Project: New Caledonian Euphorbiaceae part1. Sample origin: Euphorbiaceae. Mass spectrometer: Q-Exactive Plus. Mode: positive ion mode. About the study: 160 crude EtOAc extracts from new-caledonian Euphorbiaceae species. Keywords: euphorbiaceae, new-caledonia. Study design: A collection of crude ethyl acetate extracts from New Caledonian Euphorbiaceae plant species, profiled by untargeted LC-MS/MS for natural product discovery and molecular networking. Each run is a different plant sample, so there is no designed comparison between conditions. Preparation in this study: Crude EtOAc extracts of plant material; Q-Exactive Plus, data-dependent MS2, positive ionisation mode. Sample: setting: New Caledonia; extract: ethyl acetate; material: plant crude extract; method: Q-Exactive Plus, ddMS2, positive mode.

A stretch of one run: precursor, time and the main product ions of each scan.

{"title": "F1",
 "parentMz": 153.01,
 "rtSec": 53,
 "peak_list": [[61.011,0.22],[63.007,0.20],[70.942,0.08],[71.930,0.14],[72.938,0.16],[79.022,0.50],[90.948,0.08],[101.014,0.31],[109.011,0.55],[110.019,0.08],[111.969,0.14],[114.003,0.06],[118.016,0.15],[122.942,0.14],[123.008,1.00],[124.006,0.05],[129.979,0.04],[130.966,0.15],[132.014,0.08],[134.956,0.05],[137.927,0.09],[139.000,0.04],[141.016,0.17],[143.034,0.08],[148.977,0.24],[150.951,0.10]]}

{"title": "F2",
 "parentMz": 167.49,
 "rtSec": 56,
 "peak_list": [[61.011,0.23],[62.019,0.06],[62.991,0.16],[71.930,0.10],[72.938,0.10],[78.014,0.31],[79.022,0.54],[89.940,0.06],[90.948,0.18],[102.948,0.04],[107.951,0.04],[114.986,0.08],[115.984,0.06],[116.909,0.17],[123.992,0.05],[124.990,0.04],[134.920,1.00],[134.956,0.12],[139.000,0.06],[141.016,0.05],[143.967,0.06],[144.988,0.04],[150.951,0.15],[152.930,0.33],[157.011,0.35]]}

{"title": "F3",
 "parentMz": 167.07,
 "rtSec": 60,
 "peak_list": [[61.011,0.18],[62.019,0.06],[62.991,0.09],[71.930,0.08],[72.938,0.06],[78.014,0.21],[79.022,0.41],[89.940,0.05],[90.948,0.11],[107.086,0.04],[114.986,0.08],[115.985,0.05],[116.909,0.12],[123.044,0.08],[123.992,0.05],[124.990,0.04],[134.920,0.75],[134.956,0.06],[139.000,0.06],[141.016,0.06],[142.967,0.15],[143.967,0.06],[149.023,0.04],[150.951,0.09],[152.046,0.04],[152.930,0.26],[157.011,0.43],[167.070,1.00]]}

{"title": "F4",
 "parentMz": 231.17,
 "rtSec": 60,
 "peak_list": [[55.055,0.05],[85.980,0.22],[101.060,0.04],[114.092,1.00],[115.095,0.05],[131.118,0.19],[213.160,0.13],[214.144,0.06]]}

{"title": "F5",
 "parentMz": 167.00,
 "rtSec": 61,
 "peak_list": [[61.011,0.32],[62.019,0.09],[62.991,0.14],[71.930,0.11],[72.938,0.09],[78.014,0.29],[79.022,0.62],[88.953,0.09],[89.940,0.06],[90.948,0.19],[107.086,0.05],[107.951,0.05],[114.987,0.12],[115.984,0.08],[116.909,0.20],[120.081,0.06],[123.992,0.08],[124.990,0.07],[134.920,1.00],[134.956,0.12],[139.000,0.08],[141.016,0.09],[142.967,0.35],[143.967,0.07],[149.023,0.06],[150.951,0.15],[152.930,0.34],[157.011,0.70]]}

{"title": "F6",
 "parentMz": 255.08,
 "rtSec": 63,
 "peak_list": [[61.011,0.14],[132.961,0.71],[133.959,0.40],[148.956,0.49],[149.955,0.12],[150.972,0.29],[151.970,0.03],[156.077,0.03],[166.967,0.13],[176.911,0.05],[176.951,0.38],[177.949,0.11],[194.961,0.27],[195.961,0.05],[241.044,0.03],[255.084,1.00]]}

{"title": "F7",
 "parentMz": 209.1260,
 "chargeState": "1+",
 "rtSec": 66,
 "peak_list": [[79.022,0.03],[79.055,0.03],[81.070,0.15],[134.919,0.13],[145.068,0.08],[149.059,0.04],[152.930,0.03],[167.953,0.16],[168.918,0.03],[185.928,0.16],[185.964,0.22],[186.928,0.10],[203.938,0.62],[209.126,1.00]]}

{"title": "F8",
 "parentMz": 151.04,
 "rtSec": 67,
 "peak_list": [[61.011,1.00],[69.071,0.07],[72.938,0.18],[90.948,0.11],[102.930,0.08],[105.917,0.07],[109.015,0.08],[120.941,0.45],[132.102,0.11],[135.928,0.22],[138.951,0.19],[141.054,0.07],[151.039,0.80]]}

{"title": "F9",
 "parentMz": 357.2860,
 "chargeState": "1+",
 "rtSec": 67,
 "peak_list": [[96.081,0.14],[113.108,0.05],[114.091,0.90],[131.118,0.30],[209.165,0.22],[226.191,0.08],[227.175,1.00],[228.179,0.07],[244.202,0.53],[245.205,0.05],[322.248,0.11],[339.275,0.13],[340.258,0.35],[357.286,0.50]]}

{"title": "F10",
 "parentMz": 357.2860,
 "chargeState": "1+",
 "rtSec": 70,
 "peak_list": [[64.031,0.08],[64.034,0.06],[96.081,0.15],[113.108,0.07],[114.091,1.00],[115.095,0.04],[131.118,0.35],[209.165,0.26],[226.190,0.08],[227.175,1.00],[228.179,0.08],[244.202,0.57],[245.206,0.05],[322.249,0.13],[339.275,0.14],[340.259,0.36],[357.286,0.48]]}

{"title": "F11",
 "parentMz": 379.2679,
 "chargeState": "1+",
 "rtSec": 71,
 "peak_list": [[64.057,0.14],[64.060,0.20],[113.894,0.03],[126.903,0.03],[151.147,0.03],[178.822,0.02],[200.989,0.02],[217.188,0.03],[234.232,0.03],[328.799,0.03],[379.268,1.00]]}

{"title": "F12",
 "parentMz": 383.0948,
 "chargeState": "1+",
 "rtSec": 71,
 "peak_list": [[151.039,0.14],[185.042,1.00],[206.019,0.05],[221.042,0.32]]}

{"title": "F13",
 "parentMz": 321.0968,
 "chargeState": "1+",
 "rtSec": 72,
 "peak_list": [[64.011,0.06],[135.044,0.08],[139.039,0.45],[153.055,1.00],[154.058,0.04],[163.039,0.11],[209.081,0.09]]}

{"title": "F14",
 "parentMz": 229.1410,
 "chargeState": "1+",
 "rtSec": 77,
 "peak_list": [[50.072,0.04],[61.011,0.41],[109.065,0.06],[150.951,0.33],[150.969,0.07],[168.962,0.11],[173.986,0.05],[204.807,0.05],[229.141,1.00]]}

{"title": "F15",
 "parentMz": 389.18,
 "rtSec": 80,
 "peak_list": [[114.091,0.01],[153.054,0.02],[190.087,0.02],[191.070,0.04],[208.097,0.12],[227.126,0.06],[229.230,0.01],[389.178,1.00]]}

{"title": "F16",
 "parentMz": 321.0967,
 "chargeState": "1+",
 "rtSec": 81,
 "peak_list": [[133.028,0.04],[135.044,0.08],[139.039,0.48],[153.054,1.00],[154.058,0.06],[163.039,0.12],[183.065,0.04],[209.081,0.09]]}

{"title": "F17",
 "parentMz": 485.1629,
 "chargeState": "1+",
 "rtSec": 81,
 "peak_list": [[120.983,0.04],[180.789,0.03],[331.102,0.05],[331.308,0.05],[339.104,0.13],[340.258,0.04],[475.688,0.04],[485.163,1.00]]}

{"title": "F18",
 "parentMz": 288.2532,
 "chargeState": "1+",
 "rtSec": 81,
 "peak_list": [[62.061,0.13],[69.070,0.08],[85.065,0.04],[102.092,1.00],[202.180,0.19],[288.253,0.36]]}

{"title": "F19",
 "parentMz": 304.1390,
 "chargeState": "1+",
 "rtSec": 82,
 "peak_list": [[60.045,0.08],[62.019,0.04],[69.034,0.10],[69.070,0.21],[71.086,0.10],[81.034,0.06],[85.029,0.74],[97.029,0.49],[103.039,0.08],[109.029,0.14],[114.092,0.14],[127.039,0.14],[137.059,0.10],[142.086,1.00],[143.090,0.06],[153.054,0.32],[154.058,0.08],[156.102,0.05],[167.071,0.10],[184.097,0.91],[185.100,0.06],[208.097,0.19],[245.010,0.05],[250.109,0.08]]}

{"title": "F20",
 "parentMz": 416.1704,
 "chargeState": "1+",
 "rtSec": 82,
 "peak_list": [[70.066,1.00],[153.054,0.18],[163.039,0.05],[177.055,0.63],[178.058,0.04],[195.065,0.06]]}

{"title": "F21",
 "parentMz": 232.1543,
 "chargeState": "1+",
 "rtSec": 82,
 "peak_list": [[55.055,0.06],[96.081,0.05],[101.060,0.05],[114.091,1.00],[115.095,0.05],[132.102,0.20],[214.144,0.31]]}

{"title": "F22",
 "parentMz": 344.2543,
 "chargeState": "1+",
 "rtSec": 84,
 "peak_list": [[89.060,0.07],[96.081,0.05],[114.092,1.00],[131.118,0.19],[227.175,0.34],[228.159,0.12],[244.202,0.13],[326.244,0.13],[327.226,0.13]]}

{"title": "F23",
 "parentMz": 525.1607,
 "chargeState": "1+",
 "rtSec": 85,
 "peak_list": [[137.060,0.04],[151.039,0.15],[163.039,0.18],[167.034,0.23],[167.070,1.00],[191.034,0.30],[195.065,0.11],[223.060,0.14],[285.076,0.19],[286.080,0.04],[289.107,0.50],[317.102,0.34],[330.074,0.04],[345.096,0.11]]}

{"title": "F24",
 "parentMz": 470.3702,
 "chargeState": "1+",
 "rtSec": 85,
 "peak_list": [[96.081,0.21],[113.107,0.08],[114.091,1.00],[131.118,0.21],[209.165,0.49],[226.191,0.20],[227.175,0.87],[228.159,0.13],[228.179,0.07],[244.202,0.45],[322.249,0.34],[323.254,0.05],[339.276,0.13],[340.259,0.46],[341.267,0.05],[357.286,0.53],[358.289,0.07],[435.333,0.06],[452.359,0.22],[453.343,0.25],[454.347,0.05],[470.370,0.56]]}

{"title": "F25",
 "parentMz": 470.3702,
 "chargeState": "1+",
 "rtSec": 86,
 "peak_list": [[96.081,0.23],[113.108,0.09],[114.091,1.00],[115.095,0.11],[131.118,0.20],[209.165,0.38],[210.168,0.10],[226.191,0.17],[227.175,0.76],[228.159,0.10],[228.179,0.20],[244.202,0.42],[245.205,0.12],[322.249,0.28],[323.253,0.12],[339.275,0.10],[340.258,0.31],[341.264,0.14],[357.286,0.40],[358.289,0.18],[452.359,0.13],[453.347,0.19],[454.346,0.12],[470.370,0.32]]}

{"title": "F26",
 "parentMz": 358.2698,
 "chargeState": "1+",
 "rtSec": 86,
 "peak_list": [[96.081,0.10],[114.092,1.00],[131.118,0.06],[132.102,0.08],[209.165,0.11],[227.175,0.40],[228.159,0.54],[229.162,0.05],[245.186,0.27],[340.259,0.10],[341.242,0.14],[358.270,0.17]]}

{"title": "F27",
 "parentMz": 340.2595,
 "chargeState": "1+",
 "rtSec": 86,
 "peak_list": [[69.070,0.13],[96.081,0.82],[113.108,0.32],[114.092,0.94],[209.165,1.00],[210.168,0.07],[226.191,0.11],[227.175,0.49],[228.158,0.10],[228.178,0.05],[322.248,0.30],[323.250,0.04],[340.258,0.57]]}

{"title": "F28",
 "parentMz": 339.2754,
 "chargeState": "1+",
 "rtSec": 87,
 "peak_list": [[69.070,0.02],[96.081,0.15],[113.108,0.04],[114.092,0.33],[131.118,0.02],[209.165,0.12],[226.191,0.04],[227.175,0.15],[322.249,0.03],[339.275,1.00]]}

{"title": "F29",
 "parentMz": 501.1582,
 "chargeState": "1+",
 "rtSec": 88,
 "peak_list": [[63.956,0.26],[114.091,0.02],[207.062,0.02],[216.840,0.02],[317.085,0.09],[321.211,0.02],[471.110,0.04],[501.158,1.00]]}

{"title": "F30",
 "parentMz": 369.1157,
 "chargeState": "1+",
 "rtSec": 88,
 "peak_list": [[79.021,0.22],[86.123,0.19],[114.091,1.00],[203.052,0.26],[230.756,0.25],[250.812,0.22],[266.890,0.20],[284.230,0.21]]}

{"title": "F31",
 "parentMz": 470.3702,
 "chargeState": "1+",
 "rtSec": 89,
 "peak_list": [[63.915,0.23],[63.918,0.05],[96.081,0.24],[113.107,0.07],[114.091,1.00],[131.118,0.21],[209.165,0.49],[226.191,0.22],[227.175,0.93],[228.160,0.15],[244.202,0.49],[322.249,0.40],[339.276,0.13],[340.259,0.45],[357.286,0.59],[358.290,0.08],[435.335,0.07],[452.361,0.20],[453.343,0.25],[470.369,0.51]]}

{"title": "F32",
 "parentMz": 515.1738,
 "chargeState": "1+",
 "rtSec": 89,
 "peak_list": [[113.021,0.01],[141.052,0.01],[169.047,0.04],[177.015,0.01],[185.042,0.03],[187.058,0.01],[191.031,0.02],[192.039,0.03],[206.055,0.03],[207.063,0.03],[229.070,0.01],[243.084,0.01],[289.090,0.01],[315.105,0.01],[331.100,0.09],[369.115,0.13],[370.119,0.02],[467.118,0.01],[485.124,0.05],[500.149,0.02],[515.173,1.00]]}

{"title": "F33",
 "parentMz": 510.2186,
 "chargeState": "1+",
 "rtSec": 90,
 "peak_list": [[69.034,0.09],[71.050,0.30],[83.050,0.04],[85.029,0.42],[129.055,0.14],[153.055,0.22],[170.058,0.08],[185.081,1.00],[186.084,0.06],[197.081,0.06],[277.107,0.06]]}

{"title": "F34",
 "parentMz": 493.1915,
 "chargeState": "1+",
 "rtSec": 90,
 "peak_list": [[57.034,0.09],[69.034,0.11],[71.050,0.83],[83.049,0.11],[85.029,1.00],[111.044,0.04],[129.055,0.20],[153.055,0.21],[167.070,0.05],[169.049,0.41],[170.057,0.18],[184.073,0.42],[185.081,0.69],[197.081,0.10],[209.080,0.09],[221.080,0.05],[277.108,0.06]]}

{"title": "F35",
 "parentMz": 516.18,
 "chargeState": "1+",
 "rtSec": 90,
 "peak_list": [[95.011,0.01],[113.021,0.05],[137.060,0.02],[141.052,0.04],[153.055,0.06],[169.047,0.13],[177.016,0.04],[185.042,0.08],[187.058,0.02],[191.032,0.06],[192.040,0.07],[206.055,0.12],[207.063,0.08],[208.065,0.01],[229.067,0.01],[243.084,0.05],[289.090,0.05],[315.105,0.07],[331.100,0.25],[332.104,0.07],[369.116,0.35],[370.117,0.08],[485.125,0.11],[486.130,0.06],[500.151,0.05],[516.177,1.00]]}

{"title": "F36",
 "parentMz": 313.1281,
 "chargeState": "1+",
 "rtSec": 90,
 "peak_list": [[69.034,1.00],[95.050,0.08],[151.039,0.05],[167.070,0.07],[170.057,0.14],[178.063,0.05],[182.057,0.40],[194.057,0.12],[197.081,0.61],[198.084,0.06],[209.081,0.07],[220.073,0.07],[221.081,0.04],[277.107,0.08]]}

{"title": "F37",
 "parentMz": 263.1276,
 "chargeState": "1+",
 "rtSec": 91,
 "peak_list": [[73.029,0.05],[81.034,0.11],[143.085,0.06],[147.080,0.13],[149.060,0.05],[161.060,0.54],[162.067,0.09],[163.075,0.07],[172.052,0.08],[175.075,0.38],[184.089,0.05],[185.096,0.08],[188.047,0.05],[189.127,0.07],[191.106,0.04],[199.111,0.06],[202.062,0.06],[203.070,0.58],[203.107,1.00],[204.074,0.08],[204.110,0.10],[217.122,0.20],[245.117,0.21]]}

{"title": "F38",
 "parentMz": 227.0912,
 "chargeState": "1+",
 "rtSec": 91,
 "peak_list": [[109.065,0.08],[114.092,0.22],[135.044,0.09],[137.060,0.09],[139.075,0.20],[152.047,0.11],[155.070,0.09],[163.039,0.10],[166.062,0.24],[167.004,0.15],[167.070,1.00],[168.073,0.05],[178.062,0.79],[179.066,0.08],[181.086,0.23],[183.065,0.09],[195.065,0.18],[209.081,0.36]]}

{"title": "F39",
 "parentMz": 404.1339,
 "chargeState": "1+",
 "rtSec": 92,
 "peak_list": [[153.054,0.55],[163.039,0.06],[177.055,0.67],[178.058,0.04],[193.050,0.08],[205.049,1.00],[206.053,0.06],[222.076,0.11],[341.102,0.17]]}

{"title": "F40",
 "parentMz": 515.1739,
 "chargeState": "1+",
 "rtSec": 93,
 "peak_list": [[192.038,0.02],[195.998,0.02],[206.057,0.02],[331.099,0.10],[369.114,0.16],[485.125,0.04],[515.173,1.00]]}

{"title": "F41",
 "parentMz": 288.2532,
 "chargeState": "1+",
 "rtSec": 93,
 "peak_list": [[62.061,0.30],[69.070,0.10],[84.081,0.07],[85.065,0.03],[102.092,0.45],[123.117,0.03],[128.107,0.03],[146.118,0.02],[148.133,0.05],[184.169,0.36],[185.172,0.02],[188.164,0.21],[202.180,0.33],[203.184,0.02],[288.253,1.00]]}

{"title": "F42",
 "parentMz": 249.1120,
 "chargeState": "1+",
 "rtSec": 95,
 "peak_list": [[128.062,0.05],[129.070,0.20],[131.086,0.33],[141.070,0.05],[143.086,0.09],[144.057,0.05],[145.064,0.08],[157.065,0.15],[159.080,0.72],[161.096,0.24],[169.076,0.06],[170.072,0.08],[171.080,0.17],[175.075,0.05],[187.075,0.60],[188.080,0.05],[188.925,0.09],[189.091,0.30],[198.067,0.06],[199.075,0.11],[203.070,0.06],[204.078,0.33],[205.084,0.07],[216.078,0.11],[219.101,0.07],[221.117,0.06],[231.101,0.19],[249.112,1.00]]}

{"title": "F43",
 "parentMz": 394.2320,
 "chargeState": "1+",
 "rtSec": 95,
 "peak_list": [[266.184,0.28],[267.188,0.02],[376.220,0.01],[377.206,0.02],[394.231,1.00]]}

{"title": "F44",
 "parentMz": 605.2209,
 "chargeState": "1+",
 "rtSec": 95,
 "peak_list": [[411.141,0.11],[427.137,0.32],[428.141,0.05],[442.157,0.19],[443.168,0.96],[444.171,0.06],[605.221,1.00]]}

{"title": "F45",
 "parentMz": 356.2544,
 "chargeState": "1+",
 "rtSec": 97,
 "peak_list": [[85.065,0.10],[96.081,0.07],[113.060,0.10],[114.091,1.00],[131.118,0.11],[190.123,0.05],[208.133,0.21],[227.175,0.14],[244.202,0.05]]}

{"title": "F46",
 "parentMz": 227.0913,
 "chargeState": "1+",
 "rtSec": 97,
 "peak_list": [[55.019,0.04],[73.029,0.44],[123.044,0.08],[140.047,0.44],[155.070,0.37],[181.049,1.00],[182.053,0.08],[209.081,0.16]]}

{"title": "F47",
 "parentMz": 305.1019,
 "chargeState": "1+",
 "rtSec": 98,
 "peak_list": [[119.049,0.09],[137.060,0.66],[139.039,1.00],[147.044,0.16],[175.075,0.04],[179.070,0.08],[193.086,0.05],[221.081,0.10]]}

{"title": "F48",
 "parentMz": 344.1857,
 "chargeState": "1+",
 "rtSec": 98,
 "peak_list": [[58.066,1.00],[137.060,0.32],[143.049,0.13],[151.075,0.13],[175.075,0.34],[267.101,0.05],[299.128,0.17],[301.143,0.05],[344.186,0.48]]}

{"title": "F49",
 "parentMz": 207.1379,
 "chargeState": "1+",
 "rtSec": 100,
 "peak_list": [[67.055,0.16],[85.029,0.16],[85.065,0.06],[93.070,0.12],[95.086,1.00],[105.070,0.18],[107.086,0.22],[109.102,0.05],[119.049,0.07],[119.086,0.41],[121.101,0.25],[123.081,0.85],[123.117,0.17],[133.101,0.11],[137.096,0.07],[145.101,0.06],[147.044,0.06],[147.080,0.13],[147.117,0.24],[149.096,0.61],[161.096,0.05],[161.133,0.20],[165.128,0.07],[174.104,0.06],[174.985,0.12],[184.969,0.52],[189.128,0.35],[207.138,0.39]]}

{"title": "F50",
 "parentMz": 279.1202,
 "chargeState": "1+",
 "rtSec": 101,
 "peak_list": [[57.071,0.05],[61.011,0.07],[149.023,1.00],[150.027,0.04],[153.018,0.57],[219.055,0.04],[279.121,0.33]]}

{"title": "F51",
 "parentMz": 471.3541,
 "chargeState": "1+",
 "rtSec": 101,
 "peak_list": [[96.081,0.21],[113.107,0.07],[114.091,1.00],[132.102,0.11],[209.165,0.40],[226.191,0.09],[227.175,0.52],[228.159,0.88],[229.163,0.06],[234.086,0.06],[245.186,0.53],[322.249,0.29],[340.259,0.30],[341.242,0.42],[342.247,0.06],[358.270,0.61],[359.273,0.08],[453.343,0.35],[454.331,0.13],[471.354,0.54]]}
